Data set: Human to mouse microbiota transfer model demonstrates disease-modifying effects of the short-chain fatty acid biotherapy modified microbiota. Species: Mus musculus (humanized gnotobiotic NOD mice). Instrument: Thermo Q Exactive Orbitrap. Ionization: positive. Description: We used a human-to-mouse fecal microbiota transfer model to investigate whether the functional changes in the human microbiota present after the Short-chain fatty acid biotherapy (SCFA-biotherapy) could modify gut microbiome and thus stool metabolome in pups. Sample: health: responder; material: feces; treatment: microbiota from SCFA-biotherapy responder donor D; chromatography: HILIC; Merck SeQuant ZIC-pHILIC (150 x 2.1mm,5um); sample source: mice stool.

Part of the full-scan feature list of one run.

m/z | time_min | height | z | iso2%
413.1544 | 10.72 | 1.2e6 | - | -
217.0984 | 10.74 | 5.1e6 | - | -
329.1335 | 10.74 | 4.1e6 | - | -
208.0342 | 10.74 | 3.7e6 | - | -
300.1437 | 10.74 | 3.5e6 | - | -
373.1607 | 10.74 | 3.2e6 | - | -
194.1032 | 10.74 | 2.7e6 | - | -
232.0819 | 10.74 | 2.2e6 | - | -
352.1872 | 10.74 | 1.9e6 | - | -
388.1124 | 10.74 | 1.9e6 | - | -
397.1606 | 10.74 | 1.6e6 | - | -
316.1522 | 10.74 | 1.3e6 | - | -
282.0968 | 10.74 | 1.3e6 | - | -
291.0852 | 10.74 | 1.1e6 | - | -
254.1384 | 10.75 | 5.0e6 | - | -
220.1083 | 10.75 | 2.7e6 | - | -
181.0589 | 10.75 | 2.7e6 | - | -
308.1348 | 10.75 | 2.4e6 | - | -
116.0495 | 10.75 | 1.9e6 | - | -
298.0909 | 10.75 | 1.8e6 | - | -
406.1708 | 10.75 | 1.6e6 | - | -
113.0711 | 10.75 | 1.4e6 | - | -
217.1079 | 10.75 | 1.3e6 | - | -
193.1422 | 10.75 | 1.3e6 | - | -
184.0722 | 10.75 | 1.3e6 | - | -
300.1199 | 10.77 | 4.4e6 | - | -
392.1556 | 10.77 | 1.8e6 | - | -
294.1819 | 10.77 | 1.6e6 | - | -
207.9853 | 10.77 | 1.6e6 | - | -
250.0934 | 10.77 | 1.5e6 | - | -
297.1087 | 10.77 | 1.3e6 | - | -
208.0274 | 10.78 | 3.7e6 | - | -
366.1313 | 10.78 | 1.4e6 | - | -
368.1476 | 10.80 | 5.6e6 | - | -
148.0394 | 10.80 | 2.3e6 | - | -
317.1347 | 10.80 | 1.5e6 | - | -
147.0654 | 10.80 | 1.5e6 | - | -
404.1528 | 10.80 | 1.4e6 | - | -
459.0780 | 10.80 | 1.4e6 | - | -
333.1660 | 10.80 | 1.2e6 | - | -
161.0993 | 10.80 | 1.1e6 | - | -
134.0602 | 10.81 | 2.9e6 | - | -
144.0446 | 10.81 | 2.6e6 | - | -
244.1549 | 10.81 | 2.4e6 | - | -
234.0877 | 10.81 | 2.4e6 | - | -
246.0167 | 10.81 | 2.4e6 | - | -
92.0495 | 10.81 | 1.9e6 | - | -
453.2692 | 10.81 | 1.5e6 | - | -
115.0504 | 10.81 | 1.5e6 | - | -
310.0913 | 10.81 | 1.5e6 | - | -
201.1238 | 10.81 | 1.4e6 | - | -
252.1597 | 10.81 | 1.1e6 | - | -
272.1252 | 10.83 | 5.5e6 | - | -
252.0246 | 10.83 | 4.1e6 | - | -
360.1647 | 10.83 | 3.8e6 | - | -
415.1137 | 10.83 | 3.6e6 | - | -
265.1184 | 10.83 | 3.5e6 | - | -
187.0583 | 10.83 | 2.3e6 | - | -
390.2032 | 10.83 | 1.9e6 | - | -
367.1504 | 10.83 | 1.6e6 | - | -
209.1212 | 10.83 | 1.5e6 | - | -
330.1678 | 10.83 | 1.3e6 | - | -
398.2281 | 10.83 | 1.1e6 | - | -
498.1238 | 10.84 | 4.9e6 | 1 | -
227.1282 | 10.84 | 4.8e6 | - | -
537.1699 | 10.84 | 3.1e6 | - | -
146.0717 | 10.84 | 2.6e6 | - | -
207.9825 | 10.84 | 2.0e6 | - | -
274.2130 | 10.84 | 1.8e6 | - | -
315.1193 | 10.84 | 1.3e6 | - | -
338.1718 | 10.84 | 1.3e6 | - | -
280.1401 | 10.86 | 6.2e6 | - | -
191.0540 | 10.86 | 5.5e6 | - | -
208.0775 | 10.86 | 3.5e6 | - | -
559.1515 | 10.86 | 1.9e6 | - | -
271.0812 | 10.86 | 1.6e6 | - | -
273.0020 | 10.86 | 1.4e6 | - | -
271.0691 | 10.86 | 1.2e6 | - | -
284.1614 | 10.86 | 1.2e6 | - | -
214.1191 | 10.87 | 4.3e6 | - | -
202.1191 | 10.87 | 3.7e6 | - | -
208.0877 | 10.87 | 3.1e6 | - | -
138.0433 | 10.87 | 2.0e6 | - | -
508.1439 | 10.87 | 1.4e6 | - | -
451.1330 | 10.87 | 1.1e6 | - | -
349.1518 | 10.89 | 2.4e6 | - | -
324.1108 | 10.89 | 2.4e6 | - | -
218.1135 | 10.89 | 1.4e6 | - | -
142.0502 | 10.89 | 1.2e6 | - | -
175.0794 | 10.90 | 4.3e6 | 2 | -
278.1130 | 10.90 | 3.4e6 | - | -
269.1125 | 10.90 | 2.8e6 | - | -
305.1498 | 10.90 | 2.7e6 | - | -
262.0923 | 10.90 | 2.6e6 | - | -
413.1549 | 10.90 | 1.3e6 | - | -
225.0985 | 10.92 | 5.5e6 | - | -
288.1435 | 10.92 | 4.9e6 | - | -
260.1020 | 10.92 | 2.6e6 | - | -
290.0867 | 10.92 | 2.1e6 | - | -
183.0964 | 10.92 | 1.8e6 | - | -
